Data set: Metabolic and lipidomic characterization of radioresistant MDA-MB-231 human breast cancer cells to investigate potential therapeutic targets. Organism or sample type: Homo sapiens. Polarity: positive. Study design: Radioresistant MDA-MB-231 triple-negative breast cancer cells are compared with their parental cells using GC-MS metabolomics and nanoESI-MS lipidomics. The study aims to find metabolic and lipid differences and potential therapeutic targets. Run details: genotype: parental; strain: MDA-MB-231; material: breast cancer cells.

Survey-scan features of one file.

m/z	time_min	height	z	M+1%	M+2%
800.2	0.38	3.7e4	-	-	-
895.9	0.38	3.0e4	-	-	-
1034.2	0.38	2.5e4	-	-	-
775.2	0.38	2.3e4	-	-	-
943.7	0.38	2.0e4	-	-	-
505.6	0.38	1.7e4	-	-	-
759.7	0.39	3.1e4	-	-	-
1034.4	0.39	2.4e4	-	-	-
822.7	0.39	2.4e4	-	-	-
944.3	0.39	2.2e4	-	-	-
730.5	0.39	2.1e4	-	-	-
707.6	0.39	1.9e4	-	-	-
830.9	0.39	1.7e4	-	-	-
1041.7	0.39	2.0e4	-	-	-
813.5	0.39	2.0e4	-	-	-
896.9	0.39	1.9e4	-	-	-
835.4	0.39	1.8e4	-	-	-
833.8	0.39	1.8e4	-	-	-
1050.3	0.39	1.8e4	-	-	-
1058.2	0.39	1.8e4	-	-	-
1087.0	0.39	1.7e4	-	-	-
746.5	0.39	3.6e4	1	66	-
758.1	0.39	3.4e4	-	-	-
684.3	0.39	1.7e4	-	-	-
612.9	0.39	2.4e4	-	-	-
598.9	0.39	1.9e4	-	-	-
754.6	0.39	1.7e4	-	-	-
718.5	0.39	3.6e4	-	-	-
816.9	0.39	3.3e4	-	-	-
805.1	0.39	3.2e4	-	-	-
759.6	0.39	2.7e4	-	-	-
706.6	0.39	2.5e4	-	-	-
626.7	0.39	2.4e4	-	-	-
1035.7	0.39	2.3e4	-	-	-
1008.5	0.39	2.1e4	-	-	-
811.6	0.39	2.0e4	-	-	-
1088.0	0.39	2.0e4	-	-	-
595.7	0.39	1.8e4	-	-	-
763.3	0.39	1.7e4	-	-	-
776.7	0.39	1.7e4	1	63	-
984.9	0.40	2.6e4	-	-	-
596.2	0.40	2.1e4	-	-	-
600.8	0.40	2.0e4	-	-	-
612.0	0.40	1.8e4	-	-	-
668.1	0.40	1.7e4	-	-	-
734.8	0.40	3.1e4	1	29	-
610.5	0.40	2.9e4	-	-	-
796.1	0.40	2.5e4	-	-	-
744.5	0.40	2.5e4	-	-	-
1155.7	0.40	1.9e4	-	-	-
521.0	0.40	1.8e4	-	-	-
625.2	0.40	1.8e4	-	-	-
680.0	0.40	1.7e4	-	-	-
523.4	0.40	1.7e4	-	-	-
896.7	0.40	2.6e4	-	-	-
594.1	0.40	2.3e4	-	-	-
823.1	0.40	2.2e4	-	-	-
504.6	0.40	2.2e4	-	-	-
790.7	0.40	2.0e4	-	-	-
944.1	0.40	2.0e4	-	-	-
832.8	0.40	2.7e4	-	-	-
774.7	0.40	2.4e4	-	-	-
1014.7	0.40	2.3e4	1	53	-
944.8	0.40	2.3e4	-	-	-
806.6	0.40	2.0e4	-	-	-
627.8	0.40	2.0e4	-	-	-
819.9	0.40	3.6e4	-	-	-
820.5	0.40	3.5e4	-	-	-
508.6	0.40	2.9e4	1	43	-
608.9	0.40	2.7e4	-	-	-
593.3	0.40	1.8e4	-	-	-
734.8	0.41	2.5e4	1	36	-
822.7	0.41	2.2e4	-	-	-
837.5	0.41	2.1e4	1	64	-
537.1	0.41	2.0e4	-	-	-
824.4	0.41	1.9e4	-	-	-
766.4	0.41	1.8e4	-	-	-
1086.0	0.41	1.8e4	-	-	-
1054.3	0.41	1.7e4	-	-	-
703.4	0.41	2.5e4	-	-	-
1039.6	0.41	2.5e4	-	-	-
592.9	0.41	2.5e4	-	-	-
579.5	0.41	2.4e4	-	-	-
1168.3	0.41	2.3e4	-	-	-
537.3	0.41	2.3e4	-	-	-
578.2	0.41	2.0e4	-	-	-
600.0	0.41	1.9e4	-	-	-
1034.4	0.41	1.7e4	-	-	-
684.1	0.41	2.1e4	-	-	-
703.0	0.41	2.0e4	-	-	-
1033.8	0.41	2.0e4	-	-	-
687.6	0.41	1.9e4	-	-	-
612.9	0.41	1.8e4	-	-	-
533.2	0.41	1.8e4	-	-	-
730.6	0.41	1.7e4	-	-	-
799.9	0.41	2.5e4	-	-	-
817.2	0.41	2.5e4	-	-	-
822.9	0.41	2.2e4	-	-	-
776.1	0.41	2.1e4	-	-	-
677.1	0.41	2.0e4	-	-	-
